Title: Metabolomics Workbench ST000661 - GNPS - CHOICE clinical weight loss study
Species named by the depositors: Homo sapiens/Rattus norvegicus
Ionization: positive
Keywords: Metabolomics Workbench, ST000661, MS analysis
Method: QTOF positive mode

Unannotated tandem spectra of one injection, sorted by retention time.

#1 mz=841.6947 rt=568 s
s (above 33% of base peak) at m/z 841.7042.
m (8-33%) at m/z 824.6835 549.4872 546.4581 544.4446.
w (below 8%) at m/z 783.5687 737.4426 600.5056 599.5040 598.4871 597.4861 547.4698 545.4567 543.4381.

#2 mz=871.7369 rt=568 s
s (above 33% of base peak) at m/z 871.7295.
m (8-33%) at m/z 615.4959 589.4808 577.5163.
w (below 8%) at m/z 854.7111 601.5240 597.4996 589.5259 579.5380 571.4670 277.2167 231.2186 195.0365 179.1486.

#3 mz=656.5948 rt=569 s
s (above 33% of base peak) at m/z 369.3523.
m (8-33%) at m/z 591.3770 549.2921 309.0447.
w (below 8%) at m/z 639.5664 639.4408 621.4136 369.3843 337.0985 281.0199 271.2240 243.2127 217.1925 135.1181.

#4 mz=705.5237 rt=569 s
s (above 33% of base peak) at m/z 705.5271.
m (8-33%) at m/z 184.0715 141.0159.
w (below 8%) at m/z 687.5347 265.2504.

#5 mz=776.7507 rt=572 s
s (above 33% of base peak) at m/z 575.5017.
m (8-33%) at m/z 776.7463 758.7382 503.4104 479.4084.
w (below 8%) at m/z 547.4697 540.5349 522.5242 520.5080 519.4406 505.4224 502.4973 494.4949 477.3935.

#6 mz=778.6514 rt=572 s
s (above 33% of base peak) at m/z 778.6606 743.6212.
m (8-33%) at m/z 761.6340 725.6027 577.5042 473.3273 461.2916 221.0479.
w (below 8%) at m/z 731.5919 576.5076 504.4095 491.3398 237.0426 193.0175.

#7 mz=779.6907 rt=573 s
s (above 33% of base peak) at m/z 744.6222.
m (8-33%) at m/z 762.6298 726.6165 474.3315 473.3277 222.0489 221.0474.
w (below 8%) at m/z 743.4550 732.5835 578.5079 577.5097 492.3424 462.2933 237.0422.

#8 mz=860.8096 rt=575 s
s (above 33% of base peak) at m/z 601.5190 573.4843.
m (8-33%) at m/z 860.8129 843.7053 599.4978 589.4840 575.5010 563.4634 547.4749.
w (below 8%) at m/z 603.5268 561.4495 549.4814 545.4608 195.0345.

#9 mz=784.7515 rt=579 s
s (above 33% of base peak) at m/z 784.7512 184.0734.
m (8-33%) at m/z 502.4964 264.2669.
w (below 8%) at m/z 782.1916 782.1265 530.5333 523.4775 262.2534 236.2398.

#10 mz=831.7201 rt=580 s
s (above 33% of base peak) at m/z 831.7131.
m (8-33%) at m/z 821.6615 59.0650.
w (below 8%) at m/z 814.7004 814.6789 814.6619 813.7471 813.6385 772.4937 648.5095 576.4897 541.4196 492.4223 184.0722.

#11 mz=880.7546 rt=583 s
s (above 33% of base peak) at m/z 599.5014 583.4702 577.5164.
m (8-33%) at m/z 877.9368 871.6617 863.7071 822.6592 795.6376 597.4824 595.4753 585.4863.
w (below 8%) at m/z 617.5094 575.5247 565.4986.

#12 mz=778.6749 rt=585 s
s (above 33% of base peak) at m/z 778.6820 743.6172.
m (8-33%) at m/z 577.5172 522.5204 521.4530 505.4236 473.3289 221.0473.
w (below 8%) at m/z 761.6287 725.6111 549.4849 540.5316 507.4360 479.4072.

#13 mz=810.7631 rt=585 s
s (above 33% of base peak) at m/z 551.5060 549.4865 523.4696 184.0735.
m (8-33%) at m/z 808.0956 751.5631 537.4508 264.2698.
w (below 8%) at m/z 775.6083 627.5765 530.5242 530.4321 521.4503 236.2364.

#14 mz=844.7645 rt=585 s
s (above 33% of base peak) at m/z 827.7012 599.4916 598.4883 573.4783 572.4731 549.4772 548.4731 547.4651 546.4594.
m (8-33%) at m/z 809.6906 601.5088 600.5054 575.4941 545.4522.

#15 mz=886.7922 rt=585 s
s (above 33% of base peak) at m/z 577.5174 575.5020.
m (8-33%) at m/z 869.7201.
w (below 8%) at m/z 851.7121 613.4808 603.5320 599.5004 589.4819 587.4675 573.6795 573.4845 313.2727.

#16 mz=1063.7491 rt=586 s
s (above 33% of base peak) at m/z 1063.7548 195.0363.
w (below 8%) at m/z 1060.3951 1003.7446 1003.6716 1003.4772 875.7127 847.6884 827.7782 827.7466 826.7577 239.0022 184.0728 116.9690.

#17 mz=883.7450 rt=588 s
s (above 33% of base peak) at m/z 883.7425.
m (8-33%) at m/z 874.6902 798.6522.
w (below 8%) at m/z 866.7079 865.7192 797.6798 689.5668 620.4704 594.4548 589.5181 577.5085 573.4730 563.5109 59.0650.

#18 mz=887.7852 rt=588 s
s (above 33% of base peak) at m/z 870.7236 602.5196 601.5192 578.5206 577.5177 576.5044.
m (8-33%) at m/z 600.5071 599.4995 575.5046 574.4890.
w (below 8%) at m/z 614.4838 604.5287 573.4855 552.5093.

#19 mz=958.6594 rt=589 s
s (above 33% of base peak) at m/z 958.6719 873.6934.
m (8-33%) at m/z 900.7076.
w (below 8%) at m/z 955.6338 947.7167 947.6910 900.6705 898.9695 898.6816 874.6794 797.6497.

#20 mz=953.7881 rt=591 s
s (above 33% of base peak) at m/z 953.7813 923.7075.
m (8-33%) at m/z 759.5739.
w (below 8%) at m/z 935.8429 907.7213 906.6562 888.6268 876.6021 868.7019 853.6639 846.5457 797.6322 758.5740 669.4797.

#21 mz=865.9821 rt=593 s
s (above 33% of base peak) at m/z 862.6937 579.5212 578.5267 577.5140 576.5044 575.5043 554.5108 553.5060 552.5074 551.4993 548.4700.
m (8-33%) at m/z 862.9309 603.5326 549.4827.

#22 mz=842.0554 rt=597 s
s (above 33% of base peak) at m/z 630.0162 629.9915 571.4686 559.5503 558.5630 265.2720.
m (8-33%) at m/z 824.0270 628.9997 573.4886 529.5214 266.2736 264.2702 184.0816 153.1458.

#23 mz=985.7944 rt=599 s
s (above 33% of base peak) at m/z 985.7990 927.7280 925.7208 900.7103 578.5181.
m (8-33%) at m/z 925.6136 577.5193.
w (below 8%) at m/z 927.7770 925.6760 919.7263 875.7048 578.5438 195.0361 59.0623.

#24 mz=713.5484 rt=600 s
s (above 33% of base peak) at m/z 713.5460.
m (8-33%) at m/z 529.4743 197.0800.

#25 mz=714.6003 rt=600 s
s (above 33% of base peak) at m/z 714.5988 369.3528.
m (8-33%) at m/z 385.3498 367.3300.
w (below 8%) at m/z 372.6829 259.2408 247.2399 243.2099 197.0800 189.1637 175.1494 161.1301 147.1184 135.1187.

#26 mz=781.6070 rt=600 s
s (above 33% of base peak) at m/z 781.6063.
m (8-33%) at m/z 746.6420 722.4639 197.0807 184.0735.
w (below 8%) at m/z 746.6154 645.4924 551.5110 510.4635 508.4449 476.3326 197.0910 149.1287.

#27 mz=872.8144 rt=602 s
s (above 33% of base peak) at m/z 855.7338 601.5096 599.4956 598.4899 577.5086 576.5054 575.4969 574.4898 573.4827.
m (8-33%) at m/z 837.7213 603.5234 600.5056 597.4872 572.4741.

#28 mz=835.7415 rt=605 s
s (above 33% of base peak) at m/z 835.7394 575.5031 549.4862 547.4692 521.4560.
m (8-33%) at m/z 577.5139 523.4699.
w (below 8%) at m/z 776.5969 603.5519 603.5297 265.2528 237.2207 211.2055 59.0657.

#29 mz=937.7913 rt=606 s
s (above 33% of base peak) at m/z 937.7910.
m (8-33%) at m/z 852.7090.
w (below 8%) at m/z 920.7839 917.7729 825.6691 604.5460 603.5394 587.4825 59.0650.

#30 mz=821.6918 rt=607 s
s (above 33% of base peak) at m/z 576.5065 575.5022 550.4901 548.4749 547.4715 524.4753 523.4716 522.4594.
m (8-33%) at m/z 604.5364 578.5218 577.5179 549.4874 521.4557.
w (below 8%) at m/z 804.7133.

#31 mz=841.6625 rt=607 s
s (above 33% of base peak) at m/z 841.6699.
m (8-33%) at m/z 576.5074 575.5006 550.4911 548.4717 547.4664 524.4752 522.4549 521.4536.
w (below 8%) at m/z 839.1454 578.5258 563.4989 549.4885 523.4801.

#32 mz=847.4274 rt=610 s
s (above 33% of base peak) at m/z 601.5169 576.5064 575.5022 574.4901 573.4867 550.4894 549.4871 547.4718.
m (8-33%) at m/z 830.7289 829.7283 602.5189 548.4750.
w (below 8%) at m/z 577.5176 263.2379.

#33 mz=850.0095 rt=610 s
s (above 33% of base peak) at m/z 604.5270 603.5230 578.5111 577.5081 576.4987 575.4919 574.4873 552.4957 551.4920 550.4860 549.4791.
m (8-33%) at m/z 832.7336 602.5183 548.4744.

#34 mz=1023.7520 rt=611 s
s (above 33% of base peak) at m/z 195.0363.
w (below 8%) at m/z 1020.5244 963.8004 903.7564 878.7393 877.7181 676.5361 653.5321 651.5497 650.5137 627.5327 601.5079 168.9845 116.9700.

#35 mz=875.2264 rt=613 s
s (above 33% of base peak) at m/z 857.7479 601.5098 600.5057 577.5096 576.5055 575.4980.
m (8-33%) at m/z 603.5247 602.5212 599.5006 579.5251 578.5205 574.4892 573.4845.
w (below 8%) at m/z 839.7374.

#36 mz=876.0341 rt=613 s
s (above 33% of base peak) at m/z 858.7508 602.5128 601.5088 578.5120 577.5083 576.5021 575.4948.
m (8-33%) at m/z 604.5267 603.5231 600.5046 580.5266 579.5227 574.4879.
w (below 8%) at m/z 840.7395.

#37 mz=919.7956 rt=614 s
s (above 33% of base peak) at m/z 881.7584 603.5295 601.5143 599.4988.
m (8-33%) at m/z 863.7455 627.5300 575.4948 339.2870 337.2711 265.2513 263.2358.
w (below 8%) at m/z 898.7817 625.5239 245.2250.

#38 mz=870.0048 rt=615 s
s (above 33% of base peak) at m/z 866.7241.
m (8-33%) at m/z 599.5052 589.5999 587.4890 579.5253 265.2721 264.2689.
w (below 8%) at m/z 624.5094 589.5134 586.6099 580.5510 580.5269 578.5305 577.5240.

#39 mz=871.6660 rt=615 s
s (above 33% of base peak) at m/z 855.7306 601.5098 599.5004 577.5114 575.5037 573.4868.
m (8-33%) at m/z 598.4870 574.5000 572.4805 549.4915 339.3017 261.2183 233.1926 195.0368.

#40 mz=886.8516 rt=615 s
s (above 33% of base peak) at m/z 601.5170 599.5010 589.5173 587.5003.
m (8-33%) at m/z 869.7562 868.8459 606.6144.
w (below 8%) at m/z 851.7455 615.5326 604.5988 603.5289 591.5316 573.4875 263.2380.

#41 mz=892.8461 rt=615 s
s (above 33% of base peak) at m/z 892.8459.
m (8-33%) at m/z 612.6025 577.5174 264.2693.
w (below 8%) at m/z 874.8519 827.6569 606.6180 605.5454 603.5340 593.5201 589.5160 579.5205 575.5029 262.2530.

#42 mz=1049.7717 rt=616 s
s (above 33% of base peak) at m/z 1049.7655 195.0366.
m (8-33%) at m/z 989.7607 956.7788 956.7411 116.9674.
w (below 8%) at m/z 928.7242 904.7241 891.7453 455.2147 195.0619 168.9824 134.9810 116.9730.

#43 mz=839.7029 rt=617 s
s (above 33% of base peak) at m/z 839.7074 577.5153 549.4850 523.4688.
m (8-33%) at m/z 551.5017.
w (below 8%) at m/z 774.5400 583.4671 313.2792 285.2489 265.2529 247.2423 239.2362 211.2043 121.1002.

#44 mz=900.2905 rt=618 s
s (above 33% of base peak) at m/z 882.7584 626.5201 604.5361 602.5211 601.5166 600.5050 599.5004 578.5206 576.5032.
m (8-33%) at m/z 628.5345 625.5177 603.5342 577.5166 575.4993.

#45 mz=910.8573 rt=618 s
s (above 33% of base peak) at m/z 893.7537 892.8428 589.5169 563.5017.
m (8-33%) at m/z 828.7071 651.5328 637.5171 630.6200 625.5188 623.5009 613.5168 611.5001 591.5342 565.5175.

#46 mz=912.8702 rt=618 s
s (above 33% of base peak) at m/z 912.8671 632.6307.
m (8-33%) at m/z 895.7693 894.8577 630.6159 615.5326.
w (below 8%) at m/z 854.7291 827.7077 650.6437 648.6274 627.5362 613.5167 599.5035 591.5237.

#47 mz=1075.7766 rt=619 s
s (above 33% of base peak) at m/z 1075.7866 649.5152 603.5294 601.5146 195.0353.
m (8-33%) at m/z 1028.8384 998.7859 853.7200 651.5439 627.5239 625.5197 339.2915.
w (below 8%) at m/z 931.7618 620.6237.

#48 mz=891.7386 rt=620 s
s (above 33% of base peak) at m/z 891.7382.
m (8-33%) at m/z 853.7233.
w (below 8%) at m/z 888.8890 831.7574 611.4894 609.4860 603.5324 599.4927 597.4912 577.5112 575.5035 571.4708 549.4866 59.0650.

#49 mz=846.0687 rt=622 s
s (above 33% of base peak) at m/z 827.7020 785.6660 743.6519 588.5920 266.2784 265.2707 264.2704 221.0544.

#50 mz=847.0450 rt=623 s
s (above 33% of base peak) at m/z 601.5105 577.5157 575.5004 573.4957 549.4906.
m (8-33%) at m/z 601.5328 579.5424 551.5031 551.4858 547.4704 474.3393.
w (below 8%) at m/z 575.5210 261.2254.

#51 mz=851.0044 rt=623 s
s (above 33% of base peak) at m/z 579.5243 577.5094 576.5055 553.5083 551.4952 550.4894.
m (8-33%) at m/z 605.5375 578.5204 575.5018 552.5055 549.4852.
w (below 8%) at m/z 848.0823 833.7468 604.5380.

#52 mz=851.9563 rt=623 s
s (above 33% of base peak) at m/z 579.5202 578.5126 577.5088 576.5048 553.5081 552.4990 551.4921.
m (8-33%) at m/z 580.5259 575.5009 554.5112 550.4899.
w (below 8%) at m/z 606.5473 605.5399 549.4879.

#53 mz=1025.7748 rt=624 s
s (above 33% of base peak) at m/z 195.0372.
m (8-33%) at m/z 905.7659 879.7350.
w (below 8%) at m/z 601.5142 168.9836 116.9698.

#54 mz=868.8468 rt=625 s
s (above 33% of base peak) at m/z 868.8464.
m (8-33%) at m/z 586.5901 264.2678.
w (below 8%) at m/z 614.6218 612.6360 612.6002 610.6807 586.4797 564.5043 392.3879 364.3555 262.2536 247.2430 236.2367.

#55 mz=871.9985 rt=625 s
s (above 33% of base peak) at m/z 868.7627 265.2710 264.2700.
m (8-33%) at m/z 869.1258 615.6233 614.6104 601.5558 589.6060 588.5936 587.6000 575.4901 266.2779 263.2550 262.2525.

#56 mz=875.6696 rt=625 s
s (above 33% of base peak) at m/z 602.5216 601.5178 578.5206 577.5172 576.5056 575.5023.
m (8-33%) at m/z 858.7608 604.5362.
w (below 8%) at m/z 873.0042 840.7510 603.5337 313.2738 265.2528 263.2369.

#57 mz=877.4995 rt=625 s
s (above 33% of base peak) at m/z 603.5253 602.5199 579.5242 578.5182 577.5093 576.5055.
m (8-33%) at m/z 875.7813 859.7632 605.5409 604.5264 601.5172 580.5281 575.5012.
w (below 8%) at m/z 860.7658.

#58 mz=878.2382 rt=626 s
s (above 33% of base peak) at m/z 604.5275 603.5242 602.5225 580.5278 579.5247 578.5149 577.5088 576.5055.
m (8-33%) at m/z 860.7652 605.5383 575.5000.
w (below 8%) at m/z 842.7642 606.5411 601.5211.

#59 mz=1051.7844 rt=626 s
s (above 33% of base peak) at m/z 1051.7853 603.5308 601.5163 195.0358.
m (8-33%) at m/z 883.7732 627.5304 599.5002 577.5187 575.5052 339.2908 265.2535 263.2370.
w (below 8%) at m/z 629.5473 527.4838.

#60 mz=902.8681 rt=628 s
s (above 33% of base peak) at m/z 885.7785 605.5389 604.5359 603.5250 602.5203 601.5131.
m (8-33%) at m/z 867.7682 629.5402 628.5360 600.5039 579.5235 578.5197 577.5146.
w (below 8%) at m/z 899.9350.

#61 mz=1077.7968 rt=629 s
s (above 33% of base peak) at m/z 1077.7968 905.7534 195.0362.
m (8-33%) at m/z 623.4922.
w (below 8%) at m/z 1030.8375 649.5098 627.5321 625.5150 605.5474 603.5385 601.5244 599.4973 577.5339 116.9690.

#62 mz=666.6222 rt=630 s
s (above 33% of base peak) at m/z 371.3595 370.3549 369.3497.
m (8-33%) at m/z 368.3391.
w (below 8%) at m/z 649.5805 367.3430 260.2449 258.2326 244.2150 233.2300 162.1349 161.1325 147.1166 135.1172.

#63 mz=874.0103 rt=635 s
s (above 33% of base peak) at m/z 616.6260 615.6248 600.5111 576.5083 573.4836 265.2696 264.2674.
m (8-33%) at m/z 856.7471 855.7453 617.6377 578.5341 577.5142 574.5137 574.4863.

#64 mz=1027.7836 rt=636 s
s (above 33% of base peak) at m/z 997.7890 957.7700 195.0346.
m (8-33%) at m/z 957.8055 907.7714 603.5239 577.5268 505.2670 168.9844.
w (below 8%) at m/z 1010.7400 134.9809.

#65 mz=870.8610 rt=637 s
s (above 33% of base peak) at m/z 870.8604.
m (8-33%) at m/z 614.6211 264.2685.
w (below 8%) at m/z 868.1271 614.5303 603.5359 600.5009 599.4957 588.6161 588.5026 587.4954 577.5171 566.5222 392.3882.

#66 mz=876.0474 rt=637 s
s (above 33% of base peak) at m/z 603.5323 602.5193 578.5215 577.5189 576.5057.
m (8-33%) at m/z 858.7517 601.5148 575.5039.
w (below 8%) at m/z 870.7625 859.7770 604.5337 579.5287 550.4960 264.2648.

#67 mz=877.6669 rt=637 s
s (above 33% of base peak) at m/z 604.5369 603.5333 578.5214 577.5178.
m (8-33%) at m/z 576.5060.
w (below 8%) at m/z 875.0161 860.7775 606.5526 605.5485 580.5356 579.5332 575.5026 266.2557 265.2530.

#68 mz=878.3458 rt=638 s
s (above 33% of base peak) at m/z 604.5377 578.5214 577.5189.
m (8-33%) at m/z 603.5317 576.5054.
w (below 8%) at m/z 876.8002 860.7809 606.5538 605.5400 580.5389 579.5279 575.5015 266.2552 265.2545.

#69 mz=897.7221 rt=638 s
s (above 33% of base peak) at m/z 897.7336 881.7543.
m (8-33%) at m/z 615.6243 264.2660.
w (below 8%) at m/z 895.0181 878.9930 614.6207 613.6104 612.5988 603.5400 599.5033 577.5197 392.3871 265.2719.

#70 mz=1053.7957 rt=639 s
s (above 33% of base peak) at m/z 1053.7996 195.0355.
w (below 8%) at m/z 1002.7807 928.8006 908.7657 679.5667 603.5366 184.0738 116.9696.

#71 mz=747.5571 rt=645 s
s (above 33% of base peak) at m/z 747.5609.
m (8-33%) at m/z 697.5848 369.3519 319.1971.
w (below 8%) at m/z 379.2151 337.2120 329.2464 257.2270 184.0726 175.1474 161.1356 147.1171 135.1209.

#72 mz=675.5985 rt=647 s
s (above 33% of base peak) at m/z 675.6002.
m (8-33%) at m/z 369.3509.
w (below 8%) at m/z 673.5056 551.4810 427.3562 413.3350 399.3272 387.3245 307.2607 233.2250 184.0768 175.1473 95.0917 81.0736.

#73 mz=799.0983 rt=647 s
s (above 33% of base peak) at m/z 411.0466 217.0180.
m (8-33%) at m/z 781.0630 605.0654 587.0481.
w (below 8%) at m/z 605.1108 393.0344.

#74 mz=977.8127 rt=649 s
s (above 33% of base peak) at m/z 977.8116.
m (8-33%) at m/z 909.7852.
w (below 8%) at m/z 960.8179 935.7954 911.8132 783.5750 633.5754 606.5524 605.5510 604.5337 603.5373 579.5232 578.5117 575.4984.

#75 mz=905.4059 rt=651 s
s (above 33% of base peak) at m/z 605.5486 603.5321.
m (8-33%) at m/z 631.5633 606.5520.
w (below 8%) at m/z 901.9735 898.7866 887.7988 607.5652 604.5377 577.5168 575.5012 265.2522.

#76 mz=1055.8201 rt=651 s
s (above 33% of base peak) at m/z 1055.8287.
m (8-33%) at m/z 995.6337 195.0346.
w (below 8%) at m/z 995.8362.

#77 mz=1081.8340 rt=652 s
s (above 33% of base peak) at m/z 1081.8433 195.0361.
m (8-33%) at m/z 1004.7701 195.0569.
w (below 8%) at m/z 1051.6663 911.7977 152.9896 116.9689.

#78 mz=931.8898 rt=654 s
s (above 33% of base peak) at m/z 632.5668 631.5640 630.5494 604.5358.
m (8-33%) at m/z 914.8210 658.5819 634.5836 633.5796 629.5500 606.5530 605.5485 603.5328 602.5192 601.5148.

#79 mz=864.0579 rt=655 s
s (above 33% of base peak) at m/z 590.5564 589.5540 564.5411 563.5375.
m (8-33%) at m/z 846.7984 578.5211 577.5145.
w (below 8%) at m/z 617.5652 604.5347 603.5250 592.5697 591.5710 589.6025 565.5499.

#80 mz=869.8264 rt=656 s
s (above 33% of base peak) at m/z 582.5403 581.5390 580.5353.
m (8-33%) at m/z 579.5311.
w (below 8%) at m/z 565.5543 564.5499.

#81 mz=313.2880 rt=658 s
s (above 33% of base peak) at m/z 313.2876 149.0227.
m (8-33%) at m/z 217.1987 205.0841 203.1826 149.1306 147.1304 91.0561.
w (below 8%) at m/z 173.1356 161.1299 149.0350 131.0798.

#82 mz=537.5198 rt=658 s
s (above 33% of base peak) at m/z 537.5242.
m (8-33%) at m/z 57.0752.
w (below 8%) at m/z 195.0361 85.1050 57.0396.

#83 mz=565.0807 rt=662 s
s (above 33% of base peak) at m/z 371.0530.
m (8-33%) at m/z 329.0071 195.0361.
w (below 8%) at m/z 565.0786 353.0439 310.9942 294.9986 268.9495 195.0609 116.9689.

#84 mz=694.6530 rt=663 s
s (above 33% of base peak) at m/z 579.5309.
m (8-33%) at m/z 369.3526.
w (below 8%) at m/z 694.6501 677.4885 671.5828 577.7074 407.2488 243.2127.

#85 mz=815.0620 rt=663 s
s (above 33% of base peak) at m/z 815.0663 797.0580 621.0390 603.0255 427.0115.
w (below 8%) at m/z 500.9247 445.0227 340.9026 324.9010 232.9864 217.0304 184.0759.

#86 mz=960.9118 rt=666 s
s (above 33% of base peak) at m/z 661.6069 660.5968 603.5289.
m (8-33%) at m/z 943.7982 925.7866 687.6222 663.6194 662.6174 659.5919 631.5655 605.5366 604.5367 602.5175 575.4991.

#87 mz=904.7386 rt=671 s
s (above 33% of base peak) at m/z 904.7415 605.5485.
m (8-33%) at m/z 603.5310.
w (below 8%) at m/z 631.5532 604.5546 604.5145 602.5081 577.5106 265.2480.

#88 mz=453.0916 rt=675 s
s (above 33% of base peak) at m/z 259.0650.
m (8-33%) at m/z 453.0959 217.0170.
w (below 8%) at m/z 277.0963.

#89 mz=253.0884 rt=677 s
s (above 33% of base peak) at m/z 195.0365 116.9690 59.0646.
m (8-33%) at m/z 253.0882.
w (below 8%) at m/z 152.9892 134.9788 114.9519 88.9385.

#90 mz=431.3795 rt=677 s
s (above 33% of base peak) at m/z 237.0828 195.0363.
m (8-33%) at m/z 431.3784 116.9687.
w (below 8%) at m/z 167.0958 166.0975 165.0912 152.9901 134.9803.

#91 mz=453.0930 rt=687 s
s (above 33% of base peak) at m/z 259.0649 217.0175.
m (8-33%) at m/z 453.0909.
w (below 8%) at m/z 422.8244.
